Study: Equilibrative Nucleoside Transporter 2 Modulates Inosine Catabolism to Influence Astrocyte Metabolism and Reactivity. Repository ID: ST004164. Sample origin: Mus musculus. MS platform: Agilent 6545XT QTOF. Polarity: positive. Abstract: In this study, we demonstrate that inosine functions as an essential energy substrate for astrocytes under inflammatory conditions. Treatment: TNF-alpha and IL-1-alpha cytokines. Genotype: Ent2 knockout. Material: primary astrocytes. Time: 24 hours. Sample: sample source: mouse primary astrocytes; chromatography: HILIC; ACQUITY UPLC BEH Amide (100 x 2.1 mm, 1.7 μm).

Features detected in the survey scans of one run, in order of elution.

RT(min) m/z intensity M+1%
2.39 234.091 3.1e2 -
2.39 211.134 2.7e2 -
2.40 109.076 1.5e3 -
2.40 130.142 9.9e2 -
2.40 89.059 3.3e2 -
2.41 100.076 9.3e2 -
2.41 266.074 8.3e2 -
2.42 167.107 8.1e2 -
2.42 113.115 5.6e2 -
2.42 269.161 5.0e2 -
2.42 172.181 4.6e2 -
2.42 155.107 4.1e2 -
2.42 229.063 3.9e2 -
2.42 197.175 3.6e2 -
2.42 87.044 3.4e2 -
2.42 125.096 2.7e2 -
2.43 193.120 6.7e2 -
2.43 112.095 3.6e2 -
2.44 216.032 1.1e3 -
2.44 143.026 9.8e2 -
2.44 160.901 4.1e2 -
2.44 118.122 3.9e2 -
2.44 144.927 1.0e3 -
2.44 124.024 5.9e2 -
2.44 169.061 4.3e2 -
2.44 181.123 3.2e2 -
2.45 128.953 1.4e3 -
2.45 82.998 6.4e2 -
2.45 134.081 3.3e2 -
2.47 156.028 3.6e2 -
2.47 393.285 3.1e2 -
2.48 292.096 6.9e2 -
2.48 162.013 5.0e2 -
2.49 69.070 1.0e3 -
2.49 132.076 4.7e2 -
2.49 225.206 3.8e2 -
2.49 237.196 3.8e2 -
2.49 519.380 3.7e2 -
2.49 153.010 1.4e3 -
2.49 198.196 1.3e3 -
2.49 125.015 6.6e2 -
2.49 182.000 6.2e2 -
2.49 106.066 5.2e2 -
2.49 155.007 4.1e2 -
2.49 107.086 3.2e2 -
2.50 196.144 1.1e3 -
2.50 262.002 8.5e2 -
2.50 113.016 6.9e2 -
2.50 94.041 6.3e2 -
2.50 233.014 5.8e2 -
2.50 183.002 5.5e2 -
2.50 155.026 5.3e2 -
2.50 228.005 4.2e2 -
2.50 497.021 4.2e2 -
2.51 134.060 1.3e3 -
2.51 275.978 6.1e2 -
2.51 143.154 6.1e2 -
2.51 281.988 5.4e2 -
2.51 198.123 4.0e2 -
2.51 155.070 3.2e2 -
2.51 297.962 3.2e2 -
2.51 156.139 3.0e2 -
2.51 337.141 2.9e2 -
2.52 128.126 4.8e2 -
2.52 156.076 3.4e2 -
2.53 138.066 1.3e3 -
2.53 133.031 9.9e2 -
2.53 296.243 4.8e2 -
2.53 155.107 2.9e2 -
2.54 110.096 1.3e3 -
2.54 104.053 1.1e3 -
2.54 125.071 8.2e2 -
2.54 150.057 7.2e2 -
2.54 220.144 5.9e2 -
2.54 323.034 4.4e2 -
2.54 180.077 3.3e2 -
2.54 374.023 1.2e3 -
2.54 221.059 1.0e3 -
2.54 228.190 8.9e2 -
2.55 358.049 8.8e2 -
2.55 305.025 6.2e2 -
2.55 184.180 3.0e2 -
2.56 147.169 7.5e2 -
2.56 142.142 7.0e2 -
2.56 156.112 5.4e2 -
2.56 217.028 5.3e2 -
2.56 391.073 5.2e2 -
2.56 134.118 3.6e2 -
2.56 229.229 2.4e2 -
2.57 121.040 6.8e2 -
2.57 313.187 5.2e2 -
2.58 201.087 1.2e3 -
2.58 297.159 6.9e2 -
2.58 109.039 6.0e2 -
2.58 155.081 4.9e2 -
2.58 87.044 4.3e2 -
2.58 148.042 3.6e2 -
2.59 299.043 6.2e2 -
2.59 144.065 5.8e2 -
2.59 96.068 5.8e2 -
2.59 111.055 5.3e2 -
2.59 100.040 4.5e2 -
2.59 271.157 3.5e2 -
2.59 98.060 3.0e2 -
2.60 160.097 4.4e2 -
2.61 303.184 9.7e2 -
2.61 83.085 2.9e2 -
2.62 155.026 2.8e2 -
2.63 218.113 5.4e2 -
2.63 85.065 3.8e2 -
2.63 183.102 3.8e2 -
2.63 195.138 3.2e2 -
2.63 193.121 3.1e2 -
2.63 166.086 3.0e2 -
2.64 156.139 4.6e2 -
2.64 153.091 4.3e2 -
2.64 391.283 4.0e2 -
2.64 78.985 3.5e2 -
2.64 157.086 3.3e2 -
2.64 141.091 4.5e2 -
2.65 194.117 8.4e2 -
2.65 140.068 7.8e2 -
2.65 130.159 7.7e2 -
2.65 342.235 5.2e2 -
2.65 194.101 3.7e2 -
2.65 204.086 3.5e2 -
2.65 251.982 3.0e2 -
2.65 125.015 3.0e2 -
2.65 195.123 2.7e2 -
2.66 342.195 1.4e3 -
2.66 201.100 7.9e2 -
2.66 427.376 4.5e2 -
2.66 181.123 3.4e2 -
2.66 393.285 2.9e2 -
2.67 123.055 1.2e3 -
2.67 243.042 7.4e2 -
2.67 137.097 4.3e2 -
2.67 237.195 3.9e2 -
2.67 59.073 3.8e2 -
2.67 155.116 3.5e2 -
2.67 80.050 2.9e2 -
2.68 143.117 7.0e2 -
2.68 101.108 4.2e2 -
2.68 155.070 3.9e2 -
2.68 125.060 3.5e2 -
2.68 425.362 3.0e2 -
2.69 116.016 1.2e3 -
2.69 102.055 1.2e3 -
2.69 126.066 1.1e3 -
2.69 99.055 7.3e2 -
2.69 55.054 6.5e2 -
2.69 84.974 4.4e2 -
2.69 107.086 4.1e2 -
2.69 196.169 3.7e2 -
2.69 185.960 1.4e3 -
2.69 123.117 3.5e2 -
2.69 74.060 3.4e2 -
2.69 94.065 2.6e2 -
2.70 295.000 4.9e2 -
2.70 122.096 4.5e2 -
2.70 108.044 2.8e2 -
2.71 130.086 8.3e2 -
2.72 104.071 1.5e3 -
2.72 88.087 1.1e3 -
2.72 795.055 7.8e2 -
2.72 111.044 3.3e2 -
2.73 539.018 5.6e2 -
2.73 1023.100 4.1e2 -
2.73 153.091 3.6e2 -
2.73 503.061 3.1e2 -
2.74 376.050 6.8e2 -
2.74 242.132 5.5e2 -
2.74 811.028 3.0e2 -
2.74 501.064 1.5e3 -
2.74 648.059 7.5e2 -
2.74 173.128 6.0e2 -
2.74 80.050 3.0e2 -
2.74 156.077 2.9e2 -
2.75 398.031 1.5e3 -
2.75 626.078 7.7e2 -
2.75 119.049 6.6e2 -
2.75 189.086 6.5e2 -
2.75 147.077 6.5e2 -
2.75 129.066 4.1e2 -
2.75 121.064 3.5e2 -
2.75 156.147 3.1e2 -
2.75 337.141 2.7e2 -
2.76 182.081 1.5e3 -
2.76 91.054 1.1e3 -
2.76 127.024 1.0e3 -
2.76 198.087 4.8e2 -
2.76 154.086 2.4e2 -
2.77 103.086 1.3e3 -
2.77 234.127 1.0e3 -
2.77 202.179 6.0e2 -
2.77 93.070 5.1e2 -
2.77 276.100 4.8e2 -
2.77 214.190 4.6e2 -
2.77 196.180 4.6e2 -
2.77 156.112 4.3e2 -
